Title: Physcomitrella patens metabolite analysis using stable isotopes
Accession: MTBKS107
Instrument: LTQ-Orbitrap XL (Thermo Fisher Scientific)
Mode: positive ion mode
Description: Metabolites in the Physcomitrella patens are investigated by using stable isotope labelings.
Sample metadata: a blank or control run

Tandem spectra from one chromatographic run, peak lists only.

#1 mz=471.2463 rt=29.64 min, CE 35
       mz intensity
  176.963     0.105
  216.047     0.037
  218.061     0.731
  384.138     0.062
  427.976     0.045
  429.956     1.000
  430.937     0.040
  445.654     0.042
  446.927     0.146
  447.758     0.142

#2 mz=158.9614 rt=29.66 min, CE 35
       mz intensity
   97.047     1.000
  101.088     0.030
  114.977     0.168
  117.074     0.116
  118.009     0.085
  129.041     0.087

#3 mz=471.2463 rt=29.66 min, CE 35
       mz intensity
  176.942     0.059
  178.015     0.041
  217.979     0.492
  219.113     0.250
  229.047     0.035
  385.144     0.057
  430.151     0.337
  431.122     1.000
  447.028     0.059
  448.538     0.291

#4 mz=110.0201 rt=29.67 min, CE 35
       mz intensity
   89.632     1.000
   98.388     0.231

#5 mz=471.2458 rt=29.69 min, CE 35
       mz intensity
  176.988     0.131
  215.964     0.048
  217.936     0.851
  384.135     0.076
  427.976     0.062
  429.341     0.201
  430.036     1.000
  431.002     0.043
  446.798     0.154
  447.652     0.205

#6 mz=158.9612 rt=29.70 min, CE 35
       mz intensity
   97.066     1.000
  115.088     0.183
  117.062     0.077
  117.995     0.081
  129.003     0.080

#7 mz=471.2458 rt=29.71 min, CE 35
       mz intensity
  177.041     0.107
  217.946     0.501
  219.038     0.282
  229.175     0.077
  243.085     0.103
  385.148     0.043
  429.979     0.781
  431.039     1.000
  446.714     0.116
  447.771     0.210

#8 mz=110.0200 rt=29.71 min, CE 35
       mz intensity
   66.085     1.000
   82.054     0.204
  103.089     0.342
  105.099     0.271

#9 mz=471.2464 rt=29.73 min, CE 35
       mz intensity
  177.007     0.119
  216.073     0.040
  217.958     0.771
  384.020     0.077
  428.080     0.043
  429.923     1.000
  445.967     0.037
  447.017     0.162
  447.759     0.114

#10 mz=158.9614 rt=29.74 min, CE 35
       mz intensity
   97.027     1.000
  107.072     0.036
  115.037     0.173
  117.049     0.161
  118.044     0.084
  129.011     0.080

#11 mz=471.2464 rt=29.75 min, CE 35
       mz intensity
  176.955     0.059
  217.977     0.360
  218.975     0.205
  243.092     0.032
  385.096     0.036
  430.035     0.230
  431.009     1.000
  447.482     0.050
  448.197     0.194
  448.960     0.082

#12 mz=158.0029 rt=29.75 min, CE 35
       mz intensity
  107.055     0.252
  117.024     1.000

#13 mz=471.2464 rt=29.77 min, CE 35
       mz intensity
  176.974     0.143
  216.021     0.056
  217.979     0.997
  384.135     0.093
  427.863     0.062
  429.468     0.340
  430.084     1.000
  430.948     0.049
  447.035     0.289
  447.862     0.117

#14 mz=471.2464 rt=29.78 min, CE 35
       mz intensity
  176.951     0.088
  178.049     0.052
  217.945     0.432
  219.028     0.217
  243.114     0.047
  385.171     0.074
  430.067     0.245
  431.026     1.000
  447.165     0.136
  447.891     0.076

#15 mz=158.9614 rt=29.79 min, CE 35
       mz intensity
   97.064     1.000
  114.976     0.182
  117.053     0.089
  118.159     0.081
  129.007     0.088

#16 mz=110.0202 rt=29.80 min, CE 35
       mz intensity
   66.046     0.368
   69.098     0.579
  105.098     1.000

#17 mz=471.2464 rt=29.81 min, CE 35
       mz intensity
  176.992     0.148
  216.015     0.047
  217.983     0.975
  384.300     0.077
  428.063     0.050
  429.330     0.241
  430.027     1.000
  445.469     0.043
  446.241     0.054
  447.365     0.336

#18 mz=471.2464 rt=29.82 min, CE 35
       mz intensity
  176.968     0.083
  217.988     0.508
  218.997     0.242
  229.120     0.078
  425.044     0.077
  429.968     0.578
  430.981     1.000
  447.187     0.089
  447.796     0.211
  448.724     0.242

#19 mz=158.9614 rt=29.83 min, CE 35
       mz intensity
   97.054     1.000
  100.959     0.031
  114.976     0.192
  117.059     0.116
  118.122     0.082
  128.978     0.078

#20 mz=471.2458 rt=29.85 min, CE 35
       mz intensity
  176.947     0.145
  216.003     0.044
  217.985     0.933
  384.100     0.083
  427.988     0.070
  429.387     0.255
  429.988     1.000
  431.030     0.051
  446.811     0.130
  447.681     0.213

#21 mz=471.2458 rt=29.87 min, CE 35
       mz intensity
  176.984     0.068
  217.991     0.360
  219.013     0.183
  229.022     0.044
  385.092     0.039
  425.485     0.035
  430.884     1.000
  446.853     0.037
  447.722     0.093
  448.749     0.155

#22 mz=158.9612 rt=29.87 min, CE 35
       mz intensity
   97.044     1.000
  100.982     0.033
  114.991     0.192
  117.047     0.086
  118.002     0.084
  129.053     0.077

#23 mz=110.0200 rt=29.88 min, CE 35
       mz intensity
   89.632     1.000
   98.424     0.211

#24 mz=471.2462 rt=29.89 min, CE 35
       mz intensity
  177.096     0.109
  194.950     0.031
  215.996     0.042
  217.917     0.755
  384.119     0.068
  428.032     0.050
  429.888     1.000
  431.040     0.047
  446.752     0.161
  447.712     0.158

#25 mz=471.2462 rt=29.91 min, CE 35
       mz intensity
  176.925     0.095
  217.988     0.500
  219.044     0.210
  229.183     0.067
  385.109     0.036
  429.890     0.337
  431.031     1.000
  447.201     0.101
  448.016     0.165
  448.701     0.156

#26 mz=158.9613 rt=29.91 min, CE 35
       mz intensity
   97.033     1.000
  100.982     0.030
  114.953     0.179
  117.024     0.095
  118.035     0.087
  129.072     0.067

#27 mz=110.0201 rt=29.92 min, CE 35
       mz intensity
  104.986     0.623
  106.870     0.931
  108.016     1.000

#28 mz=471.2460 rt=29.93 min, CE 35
       mz intensity
  177.032     0.139
  215.937     0.044
  218.015     0.855
  384.073     0.076
  428.070     0.052
  429.352     0.201
  430.011     1.000
  430.923     0.053
  446.509     0.084
  447.545     0.260

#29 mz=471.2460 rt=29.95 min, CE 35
       mz intensity
  177.016     0.091
  217.881     0.511
  218.975     0.224
  229.105     0.083
  384.257     0.081
  430.101     0.748
  431.042     1.000
  447.043     0.147
  448.128     0.240
  448.839     0.094

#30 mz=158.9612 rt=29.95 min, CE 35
       mz intensity
   97.048     1.000
  101.084     0.036
  115.091     0.181
  117.022     0.070
  118.080     0.076
  129.012     0.089

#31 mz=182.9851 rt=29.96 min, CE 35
       mz intensity
  139.034     0.082
  141.989     1.000
  165.188     0.032

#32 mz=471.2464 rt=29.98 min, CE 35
       mz intensity
  176.968     0.142
  215.981     0.046
  217.970     0.942
  384.082     0.094
  427.951     0.077
  429.471     0.298
  430.118     1.000
  431.144     0.070
  446.438     0.102
  447.506     0.264

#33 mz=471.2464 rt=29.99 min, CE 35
       mz intensity
  176.986     0.090
  217.880     0.426
  218.942     0.246
  243.024     0.068
  385.165     0.056
  430.281     0.375
  431.123     1.000
  446.038     0.038
  447.086     0.077
  447.688     0.110

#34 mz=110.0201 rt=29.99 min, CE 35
       mz intensity
   89.724     1.000
   98.366     0.201

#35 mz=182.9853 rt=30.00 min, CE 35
       mz intensity
  123.147     0.035
  139.025     0.078
  141.960     1.000

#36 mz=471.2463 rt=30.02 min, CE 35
       mz intensity
  177.049     0.128
  195.014     0.034
  215.989     0.039
  217.918     0.792
  384.258     0.062
  428.131     0.054
  429.902     1.000
  431.059     0.040
  447.318     0.314

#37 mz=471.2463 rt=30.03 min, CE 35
       mz intensity
  176.937     0.102
  177.953     0.039
  217.946     0.544
  219.012     0.254
  228.965     0.083
  243.062     0.056
  385.135     0.063
  416.432     0.046
  430.236     0.295
  430.974     1.000

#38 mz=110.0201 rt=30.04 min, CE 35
       mz intensity
   89.722     1.000
   98.401     0.286

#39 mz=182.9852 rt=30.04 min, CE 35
       mz intensity
  123.156     0.038
  139.023     0.074
  141.993     1.000

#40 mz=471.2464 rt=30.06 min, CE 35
       mz intensity
  176.930     0.109
  195.008     0.034
  216.002     0.031
  217.979     0.742
  384.135     0.054
  428.014     0.043
  429.879     1.000
  431.106     0.065

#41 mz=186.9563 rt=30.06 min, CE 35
       mz intensity
   97.038     0.158
  115.021     0.307
  125.000     0.240
  129.076     0.077
  143.018     0.206
  145.987     1.000
  163.984     0.081

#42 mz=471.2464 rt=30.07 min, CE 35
       mz intensity
  176.982     0.082
  217.945     0.375
  218.991     0.204
  228.919     0.042
  385.048     0.049
  429.969     0.191
  431.048     1.000
  446.534     0.046
  447.488     0.096
  448.503     0.208

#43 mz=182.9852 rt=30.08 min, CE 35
       mz intensity
  139.101     0.068
  142.001     1.000

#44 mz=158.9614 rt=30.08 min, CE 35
       mz intensity
   97.034     1.000
  115.041     0.186
  117.011     0.078
  118.079     0.093
  129.087     0.074

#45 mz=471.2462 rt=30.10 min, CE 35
       mz intensity
  177.036     0.131
  215.999     0.043
  218.000     0.841
  384.127     0.069
  427.966     0.056
  429.278     0.163
  429.997     1.000
  430.924     0.063
  445.741     0.054
  446.782     0.151

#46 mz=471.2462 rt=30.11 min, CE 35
       mz intensity
  176.965     0.072
  217.961     0.390
  218.971     0.236
  385.286     0.043
  425.397     0.039
  429.924     0.167
  431.021     1.000
  447.343     0.057
  448.359     0.189
  449.130     0.041

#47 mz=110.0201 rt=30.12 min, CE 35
       mz intensity
   89.682     1.000
   98.446     0.186

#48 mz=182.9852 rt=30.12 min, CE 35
       mz intensity
  123.154     0.035
  139.039     0.087
  142.014     1.000

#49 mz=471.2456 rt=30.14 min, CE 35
       mz intensity
  176.976     0.107
  216.030     0.037
  217.965     0.741
  384.053     0.071
  427.970     0.040
  429.886     1.000
  431.035     0.041
  445.875     0.040
  446.838     0.117
  447.678     0.167

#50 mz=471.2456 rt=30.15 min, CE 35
       mz intensity
  176.986     0.072
  217.978     0.453
  219.016     0.232
  229.257     0.067
  243.057     0.070
  385.014     0.051
  429.991     0.530
  430.962     1.000
  447.536     0.209
  448.540     0.151

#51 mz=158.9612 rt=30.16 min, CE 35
       mz intensity
   97.035     1.000
  115.043     0.170
  117.042     0.100
  118.044     0.090
  129.009     0.073

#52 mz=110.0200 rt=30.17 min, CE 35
       mz intensity
   66.079     1.000
  104.964     0.893
  107.021     0.236

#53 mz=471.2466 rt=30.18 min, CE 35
       mz intensity
  177.001     0.135
  216.053     0.048
  217.995     0.813
  384.096     0.082
  428.106     0.056
  429.352     0.191
  430.004     1.000
  431.070     0.045
  447.222     0.111
  447.858     0.123

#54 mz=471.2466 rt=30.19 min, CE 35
       mz intensity
  176.988     0.101
  217.991     0.619
  219.061     0.240
  229.092     0.063
  425.403     0.075
  429.989     0.604
  431.023     1.000
  447.123     0.151
  447.977     0.187
  448.783     0.109

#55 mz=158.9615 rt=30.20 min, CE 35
       mz intensity
   97.031     1.000
  115.030     0.186
  117.034     0.085
  118.044     0.089
  129.007     0.076

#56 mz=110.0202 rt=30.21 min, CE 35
       mz intensity
   89.726     1.000
   98.401     0.169

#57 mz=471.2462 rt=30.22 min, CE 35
       mz intensity
  176.975     0.133
  215.963     0.049
  217.963     0.885
  384.132     0.094
  428.047     0.065
  429.338     0.208
  430.031     1.000
  431.006     0.089
  446.513     0.077
  447.518     0.258

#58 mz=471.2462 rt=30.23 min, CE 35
       mz intensity
  176.930     0.066
  217.990     0.415
  218.957     0.251
  228.911     0.074
  385.124     0.057
  430.167     0.349
  430.995     1.000
  447.481     0.092
  448.369     0.186
  449.110     0.041

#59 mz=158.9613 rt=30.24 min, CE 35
       mz intensity
   97.006     1.000
  100.992     0.035
  106.993     0.032
  115.121     0.162
  116.979     0.117
  118.078     0.079
  129.056     0.071

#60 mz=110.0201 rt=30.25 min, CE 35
       mz intensity
   89.632     1.000
   98.426     0.208

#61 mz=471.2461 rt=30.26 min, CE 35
       mz intensity
  176.965     0.155
  215.988     0.054
  217.964     1.000
  384.103     0.082
  427.985     0.059
  429.472     0.328
  430.098     0.982
  431.005     0.045
  446.032     0.054
  447.378     0.361

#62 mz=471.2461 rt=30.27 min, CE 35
       mz intensity
  177.065     0.079
  217.942     0.537
  219.030     0.301
  229.000     0.076
  425.143     0.061
  430.156     0.439
  431.045     1.000
  446.400     0.059
  447.528     0.159
  448.546     0.316

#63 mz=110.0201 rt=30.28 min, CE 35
       mz intensity
   89.627     1.000
   98.349     0.277

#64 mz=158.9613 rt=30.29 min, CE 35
       mz intensity
   97.038     1.000
  101.041     0.035
  115.020     0.168
  117.062     0.112
  118.028     0.069
  129.055     0.076

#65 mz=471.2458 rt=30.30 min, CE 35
       mz intensity
  176.984     0.130
  216.006     0.047
  217.951     0.880
  384.153     0.061
  428.105     0.051
  429.418     0.236
  430.045     1.000
  446.111     0.043
  447.013     0.194
  447.758     0.141

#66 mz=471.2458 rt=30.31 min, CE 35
       mz intensity
  177.066     0.071
  217.994     0.502
  219.028     0.230
  234.915     0.031
  384.946     0.098
  430.007     0.173
  430.993     1.000
  447.825     0.189
  448.848     0.164
  453.983     0.033

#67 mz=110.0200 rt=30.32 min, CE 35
       mz intensity
   69.088     0.510
  103.087     0.528
  105.101     0.519
  107.078     1.000

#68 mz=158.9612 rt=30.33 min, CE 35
       mz intensity
   97.076     1.000
  114.935     0.187
  117.101     0.106
  118.002     0.064
  128.966     0.075

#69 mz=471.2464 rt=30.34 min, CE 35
       mz intensity
  176.981     0.161
  216.010     0.055
  217.979     1.000
  384.249     0.061
  427.976     0.066
  429.473     0.346
  430.095     0.964
  431.074     0.046
  445.507     0.040
  447.390     0.372

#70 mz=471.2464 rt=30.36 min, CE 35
       mz intensity
  176.945     0.075
  217.989     0.545
  218.941     0.229
  229.021     0.070
  243.054     0.073
  430.067     0.733
  430.977     1.000
  447.235     0.156
  448.042     0.165
  448.761     0.187

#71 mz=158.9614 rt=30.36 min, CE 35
       mz intensity
   97.030     1.000
  115.029     0.191
  117.013     0.074
  118.073     0.088
  128.961     0.082

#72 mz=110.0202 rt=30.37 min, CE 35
       mz intensity
   89.820     1.000
   98.587     0.165

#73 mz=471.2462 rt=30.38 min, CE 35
       mz intensity
  176.960     0.143
  194.913     0.041
  216.029     0.054
  217.963     0.978
  384.178     0.079
  428.035     0.061
  429.369     0.231
  430.005     1.000
  445.971     0.059
  447.323     0.348

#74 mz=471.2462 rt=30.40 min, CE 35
       mz intensity
  176.998     0.083
  217.989     0.460
  218.972     0.210
  229.048     0.074
  425.197     0.080
  430.070     0.385
  431.015     1.000
  446.979     0.163
  447.927     0.149
  448.751     0.186

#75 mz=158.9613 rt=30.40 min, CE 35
       mz intensity
   97.059     1.000
  101.080     0.034
  115.003     0.180
  117.036     0.087
  118.065     0.090
  129.088     0.097

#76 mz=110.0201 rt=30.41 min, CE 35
       mz intensity
   89.682     1.000
   98.393     0.167

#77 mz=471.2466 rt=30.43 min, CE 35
       mz intensity
  176.920     0.111
  194.997     0.030
  216.128     0.040
  217.997     0.769
  384.110     0.062
  428.059     0.052
  429.883     1.000
  431.036     0.040
  447.327     0.292

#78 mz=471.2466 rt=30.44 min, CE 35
       mz intensity
  176.962     0.063
  218.022     0.355
  218.952     0.225
  229.016     0.040
  385.295     0.055
  430.207     0.229
  431.104     1.000
  446.702     0.056
  448.249     0.207
  448.876     0.057

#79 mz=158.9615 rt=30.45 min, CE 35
       mz intensity
   97.011     1.000
  114.965     0.203
  117.018     0.086
  118.067     0.077
  128.976     0.076

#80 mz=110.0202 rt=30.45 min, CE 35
       mz intensity
   89.773     1.000
   98.387     0.166

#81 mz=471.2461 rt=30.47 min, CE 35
       mz intensity
  177.012     0.111
  216.014     0.032
  218.005     0.716
  384.055     0.068
  428.029     0.049
  429.888     1.000
  431.150     0.037
  447.314     0.294

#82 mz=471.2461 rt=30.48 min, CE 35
       mz intensity
  176.954     0.096
  217.980     0.481
  218.978     0.211
  229.104     0.062
  385.241     0.063
  430.147     0.306
  431.068     1.000
  447.110     0.074
  447.976     0.155
  448.795     0.093

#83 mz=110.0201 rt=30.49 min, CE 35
       mz intensity
   89.641     1.000
   98.384     0.218

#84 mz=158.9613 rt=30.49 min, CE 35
       mz intensity
   97.040     1.000
  107.093     0.034
  115.029     0.203
  117.051     0.101
  118.045     0.083
  129.015     0.080

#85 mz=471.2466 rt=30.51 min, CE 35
       mz intensity
  177.024     0.110
  216.001     0.037
  218.005     0.747
  384.209     0.067
  427.963     0.048
  429.911     1.000
  431.088     0.057
  446.536     0.096
  447.222     0.105
  447.826     0.140

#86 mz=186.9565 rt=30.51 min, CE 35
       mz intensity
   97.083     0.173
  115.028     0.281
  125.008     0.242
  128.981     0.085
  142.979     0.240
  145.940     1.000
  163.984     0.085

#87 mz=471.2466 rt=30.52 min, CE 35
       mz intensity
  176.934     0.070
  218.033     0.412
  219.020     0.242
  229.079     0.043
  385.219     0.049
  430.073     0.285
  431.005     1.000
  447.317     0.069
  448.192     0.202
  449.018     0.073

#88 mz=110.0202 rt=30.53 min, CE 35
       mz intensity
   81.973     0.549
  105.133     0.253
  107.976     1.000

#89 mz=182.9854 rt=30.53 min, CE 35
       mz intensity
  123.121     0.037
  139.006     0.066
  141.984     1.000

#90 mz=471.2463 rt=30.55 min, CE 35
       mz intensity
  176.966     0.119
  195.003     0.035
  215.957     0.032
  217.976     0.740
  384.226     0.059
  427.981     0.046
  429.873     1.000
  430.947     0.040
  446.019     0.032
  446.755     0.074

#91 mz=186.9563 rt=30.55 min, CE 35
       mz intensity
   97.093     0.173
  114.996     0.276
  125.080     0.237
  128.987     0.094
  143.120     0.198
  145.992     1.000
  163.915     0.076

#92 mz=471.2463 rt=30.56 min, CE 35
       mz intensity
  176.973     0.076
  217.956     0.484
  218.926     0.253
  229.061     0.071
  242.088     0.033
  243.070     0.064
  384.886     0.057
  426.050     0.032
  430.162     0.456
  431.073     1.000

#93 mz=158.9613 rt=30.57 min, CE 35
       mz intensity
   97.027     1.000
  100.987     0.034
  114.919     0.187
  117.029     0.079
  118.001     0.088
  129.104     0.074

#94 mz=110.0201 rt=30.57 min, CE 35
       mz intensity
   69.004     0.206
   93.034     0.168
   99.046     1.000
  107.961     0.554

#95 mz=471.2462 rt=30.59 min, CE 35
       mz intensity
  177.011     0.151
  217.981     0.952
  384.064     0.091
  428.095     0.048
  429.394     0.254
  430.074     1.000
  430.967     0.102
  445.714     0.051
  446.487     0.061
  447.470     0.327

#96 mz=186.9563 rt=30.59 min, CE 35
       mz intensity
   97.042     0.173
  115.100     0.282
  125.015     0.250
  129.105     0.087
  143.000     0.208
  145.987     1.000
  163.992     0.074

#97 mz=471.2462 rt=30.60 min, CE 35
       mz intensity
  177.030     0.126
  217.931     0.568
  219.084     0.290
  243.099     0.084
  429.986     0.628
  430.947     1.000
  446.863     0.101
  447.657     0.145
  448.310     0.120
  448.942     0.073

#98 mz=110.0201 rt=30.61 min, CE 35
       mz intensity
   89.714     1.000
   98.358     0.187

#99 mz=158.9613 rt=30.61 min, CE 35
       mz intensity
   97.054     1.000
  114.996     0.166
  117.021     0.087
  118.044     0.078
  129.025     0.086

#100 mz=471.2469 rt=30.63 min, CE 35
       mz intensity
  176.997     0.126
  195.044     0.032
  216.090     0.046
  217.979     0.746
  384.110     0.073
  428.065     0.057
  429.932     1.000
  430.930     0.040
  446.010     0.042
  447.348     0.293
